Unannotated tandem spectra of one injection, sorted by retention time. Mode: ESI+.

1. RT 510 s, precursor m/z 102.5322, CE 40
{"x": [97.0285,88.0231,79.0179,77.0169,74.9753,61.0399,60.0447,56.9651],
 "intensity": [0.04,0.38,0.22,0.01,0.01,0.04,0.03,1.00]}

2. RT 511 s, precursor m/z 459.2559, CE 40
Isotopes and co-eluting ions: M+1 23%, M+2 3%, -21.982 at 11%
{"x": [459.2560,436.0250,412.9415,291.8122,285.3318],
 "intensity": [1.00,0.03,0.03,0.03,0.03]}

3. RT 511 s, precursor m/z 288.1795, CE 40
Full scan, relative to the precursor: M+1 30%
{"x": [280.7644,247.9099,220.9302,124.0868,121.8608],
 "intensity": [0.89,1.00,0.88,0.84,0.77]}

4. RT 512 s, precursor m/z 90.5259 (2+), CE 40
{"x": [172.0872,136.5891,88.0232,79.0178,76.5151,73.9672,67.5100,58.5049,56.9651],
 "intensity": [0.03,0.03,0.11,0.13,0.48,0.03,0.31,0.04,1.00]}

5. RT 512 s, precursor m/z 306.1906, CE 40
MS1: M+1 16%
{"x": [252.0219,210.9053,207.9640,204.1105,131.9266,52.0681],
 "intensity": [0.77,0.80,0.91,0.79,1.00,0.69]}

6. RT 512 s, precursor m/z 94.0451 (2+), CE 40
{"x": [118.0349,100.0243,91.5424,82.5371,81.0330,80.5351,80.0344,77.5319,77.0082,72.0280,71.5297,71.0291,69.5254,69.0271,68.5265,62.0241,60.5202,60.0218,59.5214,58.9981,50.5161],
 "intensity": [0.03,0.05,0.01,0.06,0.03,0.07,0.41,0.01,0.01,0.07,0.11,1.00,0.01,0.01,0.11,0.03,0.01,0.02,0.17,0.01,0.03]}

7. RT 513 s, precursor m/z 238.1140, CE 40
{"x": [236.4185,174.1284,69.4303,58.3049],
 "intensity": [0.96,1.00,0.94,0.97]}

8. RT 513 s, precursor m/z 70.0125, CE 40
{"x": [56.9654,55.9826,52.0620],
 "intensity": [1.00,0.80,0.82]}

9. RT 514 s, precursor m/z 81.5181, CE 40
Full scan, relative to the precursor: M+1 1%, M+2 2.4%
{"x": [76.5151,74.5975,71.0291,70.5688,67.5100,59.5215,58.5048,56.9652],
 "intensity": [0.64,0.04,0.05,0.04,0.48,0.05,0.06,1.00]}

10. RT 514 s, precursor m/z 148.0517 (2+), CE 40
{"x": [239.3405,184.0285,179.0228,169.0343,161.0120,152.3214,142.0252,127.8257,125.9611,124.0148,123.9644,122.0191,107.9501,103.1277,97.0078,94.5379,89.9398,68.4188,64.9275,58.4724,56.9651,54.4671,52.9022],
 "intensity": [0.14,0.17,0.25,0.14,1.00,0.14,0.17,0.13,0.15,0.87,0.98,0.13,0.18,0.14,0.23,0.13,0.16,0.14,0.25,0.13,0.63,0.13,0.12]}

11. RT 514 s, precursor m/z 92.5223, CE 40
{"x": [78.5114,66.9011,63.2940,60.9579,58.2038],
 "intensity": [0.46,0.19,0.20,1.00,0.21]}

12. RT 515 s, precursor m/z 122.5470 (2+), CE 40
{"x": [99.5310,97.0285,90.5259,88.5251,88.0232,85.5206,79.5198,79.0179,76.5151,74.9754,70.0126,67.5100,61.0074,58.5048,56.9651],
 "intensity": [0.04,0.08,0.04,0.04,1.00,0.05,0.03,0.83,0.42,0.02,0.07,0.40,0.01,0.09,0.87]}

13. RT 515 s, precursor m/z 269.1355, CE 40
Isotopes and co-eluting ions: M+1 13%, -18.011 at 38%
{"x": [269.1358,244.9576,240.9299,65.8867],
 "intensity": [1.00,0.83,0.77,0.75]}

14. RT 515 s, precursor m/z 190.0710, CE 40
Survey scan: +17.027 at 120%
{"x": [169.0350,167.0558,162.0567,107.0708],
 "intensity": [1.00,0.26,0.14,0.15]}

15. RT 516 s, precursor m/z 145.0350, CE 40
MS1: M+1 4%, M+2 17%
{"x": [145.0355,123.0224,122.0192,121.9661,120.9807,109.1016,102.9704,99.0036,97.0078,84.9598,78.9970,62.9294,60.9867,56.9651],
 "intensity": [0.04,0.01,1.00,0.29,0.02,0.02,0.04,0.04,0.27,0.18,0.07,0.21,0.03,0.04]}

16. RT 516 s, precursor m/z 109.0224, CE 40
{"x": [96.0095,95.0117,90.9480,87.0040,86.0065,77.9985,74.9978,72.9371],
 "intensity": [0.26,0.02,0.03,1.00,0.09,0.06,0.02,0.06]}

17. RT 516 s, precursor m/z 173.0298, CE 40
{"x": [150.0143,149.9399,148.9769,146.9524,146.0606,132.0030,130.9666,125.9606,123.9373,122.0195,107.9508,99.0032,97.0078,90.9036,89.9398,72.9375,72.8859,71.9294],
 "intensity": [0.63,0.13,0.36,0.03,0.06,0.03,0.06,0.34,0.03,1.00,0.14,0.38,0.12,0.18,0.12,0.05,0.03,0.19]}

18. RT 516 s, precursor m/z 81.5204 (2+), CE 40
{"x": [116.6892,114.7048,89.8873,76.5151,72.5629,67.5100,60.4836,56.9651,56.1035],
 "intensity": [0.08,0.07,0.07,0.67,0.08,0.38,0.07,1.00,0.07]}

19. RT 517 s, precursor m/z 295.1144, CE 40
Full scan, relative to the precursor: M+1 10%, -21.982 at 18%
{"x": [295.1162,282.7637,72.9475,72.0851,67.0154,58.9791],
 "intensity": [1.00,0.18,0.22,0.17,0.17,0.15]}

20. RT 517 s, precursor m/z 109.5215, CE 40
{"x": [105.0145,96.0094,90.9477,87.0040,86.0066,77.9986,72.9370],
 "intensity": [0.01,0.26,0.04,1.00,0.05,0.05,0.05]}

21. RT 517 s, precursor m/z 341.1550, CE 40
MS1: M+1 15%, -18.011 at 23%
{"x": [341.1575,230.2892,62.5314,52.6672,50.5440],
 "intensity": [1.00,0.19,0.17,0.17,0.17]}

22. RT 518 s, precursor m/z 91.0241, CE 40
{"x": [88.0232,86.5131,83.8499,79.0179,76.5152,67.5100,58.5049,56.9651,50.4491],
 "intensity": [0.03,0.03,0.03,0.05,0.45,0.36,0.04,1.00,0.03]}

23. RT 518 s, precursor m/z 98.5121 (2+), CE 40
{"x": [196.8427,153.8789,142.8612,131.9742,116.9951,113.9639,97.0095,96.0095,90.9474,88.0235,87.0041,85.5207,82.8302,76.5154,73.0419,72.0444,71.0495,67.5104,58.6867,57.6135,57.0451,56.9652,54.3483],
 "intensity": [0.07,0.06,0.07,0.43,0.07,0.44,0.07,0.11,0.09,0.10,1.00,0.08,0.06,0.28,0.06,0.09,0.07,0.09,0.06,0.06,0.32,0.70,0.06]}

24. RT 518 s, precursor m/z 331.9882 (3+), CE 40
{"x": [851.1152,296.6155,291.5784,130.3506,89.4307,83.2336],
 "intensity": [1.00,0.82,0.77,0.92,0.77,0.71]}

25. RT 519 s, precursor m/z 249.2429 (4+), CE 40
{"x": [857.5201,387.8154,254.7649,203.9391,140.1430,138.7529,129.0488,92.0819,84.9597,76.8619],
 "intensity": [0.36,0.31,0.31,0.49,1.00,0.25,0.27,0.32,0.31,0.32]}

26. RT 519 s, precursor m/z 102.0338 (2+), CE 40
{"x": [97.0285,88.0231,85.5206,79.0179,77.0169,76.5151,70.0126,67.5100,61.0400,60.0447,59.0606,58.5049,56.9651,56.0024],
 "intensity": [0.04,0.37,0.07,0.26,0.02,0.57,0.01,0.43,0.05,0.13,0.01,0.08,1.00,0.01]}

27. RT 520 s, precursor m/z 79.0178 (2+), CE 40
{"x": [85.5885,76.5151,75.5421,75.0551,74.9753,72.6907,70.4130,67.5100,65.6672,60.0448,56.9652,52.8439],
 "intensity": [0.08,0.44,0.08,0.08,0.08,0.08,0.08,0.17,0.08,0.32,1.00,0.08]}

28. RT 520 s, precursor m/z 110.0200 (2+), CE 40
{"x": [131.9740,113.9635,98.5122,97.0096,96.5107,96.0095,90.9477,88.0229,88.0041,87.5057,87.0040,86.5057,86.0065,85.5204,84.5014,77.9988,76.5152,75.4961,72.9370,67.5100,66.4908,56.9650],
 "intensity": [0.22,0.32,0.05,0.02,0.01,0.30,0.03,0.02,0.02,0.06,1.00,0.04,0.03,0.02,0.02,0.03,0.04,0.02,0.06,0.02,0.03,0.03]}

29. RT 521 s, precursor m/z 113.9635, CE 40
{"x": [108.9576,100.0244,100.0063,99.0064,91.9995,91.0012,90.9477,80.0344,72.9373,71.0291,62.0241,58.9982],
 "intensity": [0.02,0.04,0.02,0.02,0.01,0.07,0.04,0.53,0.06,1.00,0.02,0.01]}

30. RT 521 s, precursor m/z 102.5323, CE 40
{"x": [97.0286,88.0231,79.0179,74.9753,70.0128,61.0398,60.0447,56.9651],
 "intensity": [0.04,0.37,0.20,0.01,0.03,0.04,0.02,1.00]}

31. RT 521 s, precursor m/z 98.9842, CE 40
{"x": [98.9842,92.0828,87.0040,56.9651],
 "intensity": [1.00,0.15,0.13,0.53]}

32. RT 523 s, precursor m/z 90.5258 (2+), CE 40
{"x": [158.7688,127.7423,106.6057,96.1149,88.0229,87.1277,85.5203,79.0176,76.5150,67.5100,65.1987,58.5051,56.9651,52.1680],
 "intensity": [0.05,0.04,0.05,0.05,0.22,0.04,0.08,0.10,0.68,0.42,0.04,0.08,1.00,0.05]}

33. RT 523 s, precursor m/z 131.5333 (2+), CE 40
{"x": [133.9749,116.9720,115.9640,113.9635,108.5173,106.0144,99.5121,98.5121,98.0072,97.5259,97.0285,97.0095,96.0095,90.9477,89.0020,88.5206,88.0231,88.0042,87.5059,87.0040,86.0181,85.5206,77.0127,76.5151,72.9372,67.5097,60.0448,56.9651],
 "intensity": [0.15,0.10,0.14,0.16,0.08,0.13,0.18,0.09,0.26,0.05,0.19,1.00,0.26,0.05,0.13,0.09,0.29,0.58,0.07,0.85,0.14,0.50,0.16,0.50,0.06,0.05,0.11,0.27]}

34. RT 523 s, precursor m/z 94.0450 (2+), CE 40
{"x": [118.0348,100.0242,91.5424,89.0396,82.5370,81.0331,80.5350,80.0343,77.5316,77.0084,72.0279,71.5297,71.0291,69.5253,69.0268,68.5265,62.0240,60.5202,60.0217,59.5213,58.9981,50.5160],
 "intensity": [0.03,0.04,0.02,0.03,0.08,0.04,0.08,0.50,0.02,0.02,0.06,0.12,1.00,0.02,0.02,0.16,0.04,0.01,0.02,0.20,0.02,0.03]}

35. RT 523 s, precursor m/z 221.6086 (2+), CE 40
{"x": [210.6035,210.1012,201.0953,192.0910,183.0845,174.9850,158.0584,138.0430,120.2115,112.5012,93.9003,85.5951,74.0032,56.9651],
 "intensity": [0.31,0.95,1.00,0.32,0.19,0.23,0.21,0.19,0.20,0.18,0.17,0.18,0.18,0.45]}

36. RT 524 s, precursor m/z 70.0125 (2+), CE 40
{"x": [140.2879,76.6688,76.0351,64.9714],
 "intensity": [1.00,1.00,0.88,0.96]}

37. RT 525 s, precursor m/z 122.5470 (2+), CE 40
{"x": [99.5309,97.0286,90.5258,88.5250,88.0231,85.5204,79.5199,79.0179,76.5151,74.9754,70.0126,67.5100,61.0075,58.5048,56.9651],
 "intensity": [0.04,0.09,0.04,0.04,1.00,0.05,0.03,0.75,0.41,0.01,0.06,0.37,0.01,0.09,0.81]}

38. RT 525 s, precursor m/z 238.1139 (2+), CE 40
{"x": [449.9285,371.7566,312.2542,303.9889,241.2709,238.1139,187.3000,154.7006,135.2733,83.9608,79.0580,73.2817,51.8170],
 "intensity": [0.91,0.75,0.71,0.81,0.72,1.00,0.67,0.66,0.70,0.72,0.71,0.62,0.64]}

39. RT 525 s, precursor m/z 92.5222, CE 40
{"x": [82.2789,79.3079,69.5067,68.0683,60.9580,59.9366,52.0868,50.2665],
 "intensity": [0.23,0.22,0.26,0.23,1.00,0.21,0.27,0.23]}

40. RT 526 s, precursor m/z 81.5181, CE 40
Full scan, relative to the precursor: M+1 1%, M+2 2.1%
{"x": [76.5151,67.5099,66.2720,64.7510,56.9651,54.0341,50.7033],
 "intensity": [0.53,0.40,0.06,0.05,1.00,0.07,0.06]}

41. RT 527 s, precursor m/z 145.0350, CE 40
{"x": [145.0354,123.0229,122.0191,121.9661,120.9807,102.9704,99.0032,97.0077,90.0195,84.9598,81.0145,78.9971,62.9294,60.9867,56.9651],
 "intensity": [0.01,0.01,1.00,0.35,0.01,0.04,0.04,0.30,0.03,0.14,0.01,0.05,0.21,0.03,0.05]}

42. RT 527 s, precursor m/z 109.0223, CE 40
{"x": [96.0094,95.0118,90.9477,87.0040,86.0066,77.9987,74.9976,72.9372],
 "intensity": [0.27,0.02,0.03,1.00,0.13,0.05,0.02,0.05]}

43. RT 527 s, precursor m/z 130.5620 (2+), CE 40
{"x": [133.9742,125.9611,116.9722,115.9638,113.9634,108.9581,108.5175,106.0145,99.5121,98.5121,97.0283,97.0096,96.0094,90.9476,88.0231,88.0041,87.5056,87.0040,86.5055,86.0064,85.5204,78.9987,77.9985,76.5151,72.9370,66.4908,60.0446,56.9651],
 "intensity": [0.05,0.02,0.02,0.04,0.16,0.02,0.03,0.04,0.07,0.11,0.05,0.33,0.25,0.01,0.09,0.17,0.05,1.00,0.03,0.03,0.13,0.02,0.05,0.13,0.02,0.02,0.03,0.06]}

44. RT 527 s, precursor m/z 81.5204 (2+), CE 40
{"x": [130.5625,85.5811,76.5151,76.4412,76.2178,72.6110,67.5100,56.9652],
 "intensity": [0.13,0.15,0.72,0.12,0.13,0.14,0.26,1.00]}

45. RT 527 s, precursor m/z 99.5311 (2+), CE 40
{"x": [114.4414,113.9644,93.0684,88.0236,87.0040,83.5835,83.0126,76.5151,67.5102,58.0173,56.9651],
 "intensity": [0.17,0.24,0.17,0.18,0.24,0.16,0.20,0.70,0.30,0.16,1.00]}

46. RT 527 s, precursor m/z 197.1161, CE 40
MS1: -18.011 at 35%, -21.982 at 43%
{"x": [171.8687,144.9661,128.9018,84.8937,74.9309,72.9370,56.9651,53.9395],
 "intensity": [0.20,0.34,0.17,0.18,1.00,0.31,0.20,0.27]}

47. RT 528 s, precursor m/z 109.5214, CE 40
{"x": [96.0095,90.9476,87.0040,86.0065,77.9987,72.9371],
 "intensity": [0.27,0.04,1.00,0.06,0.06,0.06]}

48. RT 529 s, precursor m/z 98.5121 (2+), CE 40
{"x": [157.8563,131.9739,114.2045,113.9635,96.0093,88.0231,87.0041,79.2142,79.0178,76.5151,71.0492,67.5098,60.3129,58.6403,57.0451,56.9651,56.0496,50.7498],
 "intensity": [0.08,0.35,0.08,0.45,0.16,0.14,1.00,0.08,0.09,0.16,0.08,0.11,0.08,0.07,0.18,0.85,0.10,0.07]}

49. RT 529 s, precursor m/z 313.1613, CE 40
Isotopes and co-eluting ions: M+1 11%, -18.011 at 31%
{"x": [313.1621,231.9391,192.9105,171.0265,155.1109,123.0414,84.9597,76.9589],
 "intensity": [1.00,0.18,0.31,0.22,0.20,0.24,0.40,0.22]}

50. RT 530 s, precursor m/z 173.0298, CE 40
{"x": [150.0144,149.9799,149.9411,148.9766,132.0036,130.9660,125.9608,122.0191,107.9504,99.0032,97.0074,90.9033,89.9399,72.9372,71.9295],
 "intensity": [0.70,0.03,0.12,0.49,0.06,0.13,0.34,1.00,0.19,0.43,0.06,0.21,0.17,0.06,0.13]}

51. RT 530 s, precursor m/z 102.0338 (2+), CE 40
{"x": [137.5327,133.7306,113.9525,108.1453,99.5313,97.0283,91.7485,88.0232,85.5204,79.0180,77.0171,76.5151,73.2086,70.0126,67.5100,61.0398,60.0448,59.8841,59.0607,58.5048,56.9651],
 "intensity": [0.01,0.01,0.01,0.01,0.02,0.03,0.01,0.37,0.06,0.23,0.01,0.46,0.01,0.02,0.47,0.06,0.15,0.01,0.03,0.09,1.00]}

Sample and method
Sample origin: Canis lupus familiaris
Acquired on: Thermo Q Exactive Orbitrap
Sample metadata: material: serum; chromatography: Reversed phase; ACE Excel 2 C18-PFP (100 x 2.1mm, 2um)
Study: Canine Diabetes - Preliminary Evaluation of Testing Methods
